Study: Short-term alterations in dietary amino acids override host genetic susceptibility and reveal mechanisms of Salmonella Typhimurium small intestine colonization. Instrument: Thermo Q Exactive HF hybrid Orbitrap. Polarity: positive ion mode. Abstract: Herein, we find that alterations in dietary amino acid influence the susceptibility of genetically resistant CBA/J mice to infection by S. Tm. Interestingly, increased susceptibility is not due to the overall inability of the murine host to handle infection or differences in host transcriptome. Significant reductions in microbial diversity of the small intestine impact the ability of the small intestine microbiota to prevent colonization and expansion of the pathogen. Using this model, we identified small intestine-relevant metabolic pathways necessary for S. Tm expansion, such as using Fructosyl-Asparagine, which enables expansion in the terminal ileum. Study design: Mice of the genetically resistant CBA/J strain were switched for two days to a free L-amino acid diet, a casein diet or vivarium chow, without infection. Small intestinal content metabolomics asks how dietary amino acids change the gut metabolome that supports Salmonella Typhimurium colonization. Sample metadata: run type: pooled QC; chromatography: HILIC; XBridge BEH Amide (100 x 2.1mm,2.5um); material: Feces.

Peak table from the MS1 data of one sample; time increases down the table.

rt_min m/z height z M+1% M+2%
10.68 564.7885 4.5e5 2 55 -
10.68 383.2286 1.9e6 - - -
10.69 118.0861 8.2e5 - - -
10.71 410.2133 7.9e5 - - -
10.71 516.3254 5.5e5 - - -
10.72 384.2324 4.2e5 1 33 -
10.72 434.2130 2.0e6 1 20 -
10.73 214.6401 4.3e5 2 27 -
10.74 325.1604 7.0e5 - - -
10.75 623.8413 3.9e5 - - -
10.75 329.2181 2.2e6 1 18 -
10.76 156.5927 2.1e6 - - -
10.76 76.0265 2.0e6 - - -
10.76 357.2243 1.9e6 1 16 -
10.76 258.6663 8.4e5 2 30 -
10.76 97.0286 8.0e5 - - -
10.77 85.0288 9.6e5 - - -
10.77 393.7202 4.7e5 - - -
10.77 381.2244 1.7e6 1 19 -
10.77 385.1465 4.9e5 1 16 -
10.77 517.3090 4.5e5 1 27 -
10.78 145.0495 6.6e5 - - -
10.78 462.2385 5.9e5 2 51 -
10.78 280.1390 5.1e5 - - -
10.78 259.1583 2.3e6 2 25 -
10.78 116.0705 5.4e5 - - -
10.79 667.2287 2.2e6 1 30 -
10.79 163.0601 1.2e6 1 8 -
10.79 278.1234 8.0e5 1 14 -
10.79 342.1393 5.2e5 1 17 -
10.80 465.2744 2.1e6 2 42 -
10.80 85.0288 1.8e6 - - -
10.80 97.0286 1.7e6 - - -
10.80 175.1190 9.7e5 - - -
10.80 156.0769 6.7e5 - - -
10.80 127.0389 6.5e5 - - -
10.80 305.1538 6.5e5 1 16 -
10.80 303.2028 5.2e5 - - -
10.80 325.1128 2.9e6 1 13 2
10.80 689.2108 2.5e6 1 29 9
10.80 76.1379 1.4e6 - - -
10.80 76.0279 1.4e6 - - -
10.80 171.0605 9.1e5 2 11 -
10.80 504.1923 8.1e5 - - -
10.80 328.1390 6.8e5 - - -
10.80 282.1182 6.7e5 - - -
10.80 1008.3610 4.8e5 1 44 21
10.80 171.0652 4.5e5 2 14 -
10.80 268.1027 4.3e5 - - -
10.80 400.2668 8.1e5 1 19 -
10.80 343.1234 6.6e5 1 11 -
10.81 200.6370 5.5e5 - - -
10.81 649.2180 5.3e5 - - -
10.81 741.3021 4.9e5 2 66 -
10.81 204.0868 4.1e5 - - -
10.83 319.1331 1.1e6 1 17 -
10.84 74.0964 2.7e6 - - -
10.84 494.2645 4.0e5 2 52 -
10.84 479.2723 7.8e5 2 50 -
10.84 394.1831 6.3e5 - - -
10.85 480.1824 1.2e6 1 20 6
10.85 846.3086 7.7e5 1 32 -
10.85 142.5896 6.4e5 - - -
10.85 475.7002 3.7e5 2 59 -
10.85 596.2773 2.1e6 1 30 -
10.85 423.2085 1.4e6 - - -
10.85 427.2288 4.5e5 1 24 -
10.87 74.0964 2.8e6 - - -
10.87 285.1753 1.9e6 1 9 -
10.88 493.2932 5.6e5 2 49 -
10.88 118.0862 8.8e5 - - -
10.88 480.2794 4.2e5 2 45 -
10.89 486.2852 1.1e6 2 57 -
10.89 370.0736 5.6e5 1 13 -
10.89 372.2605 2.1e6 - - -
10.89 828.4208 4.4e5 - - -
10.90 74.0964 2.8e6 - - -
10.90 391.7294 1.5e6 2 45 -
10.90 366.1870 1.0e6 1 20 -
10.91 355.2087 1.6e6 1 18 -
10.91 437.2241 1.7e6 1 20 -
10.91 373.2641 4.0e5 1 11 -
10.92 776.8218 1.1e6 2 73 -
10.93 443.2975 5.8e5 1 22 -
10.94 204.1708 5.5e5 - - -
10.95 429.2820 5.6e5 1 24 -
10.95 245.1609 6.6e5 2 23 -
10.95 489.3145 5.7e5 1 26 -
10.97 237.1578 4.4e5 2 31 -
10.97 473.3082 7.3e5 1 23 -
10.99 166.1138 1.4e6 2 15 -
10.99 331.2200 6.8e5 1 12 -
11.00 481.2141 4.8e5 - - -
11.01 396.1978 4.1e5 1 16 -
11.02 450.2081 1.2e6 1 21 -
11.02 567.7799 9.8e5 2 56 -
11.04 404.2618 4.0e5 - - -
11.04 385.2194 9.7e5 1 18 -
11.05 413.2134 8.5e5 - - -
11.06 346.2449 9.1e5 1 18 -
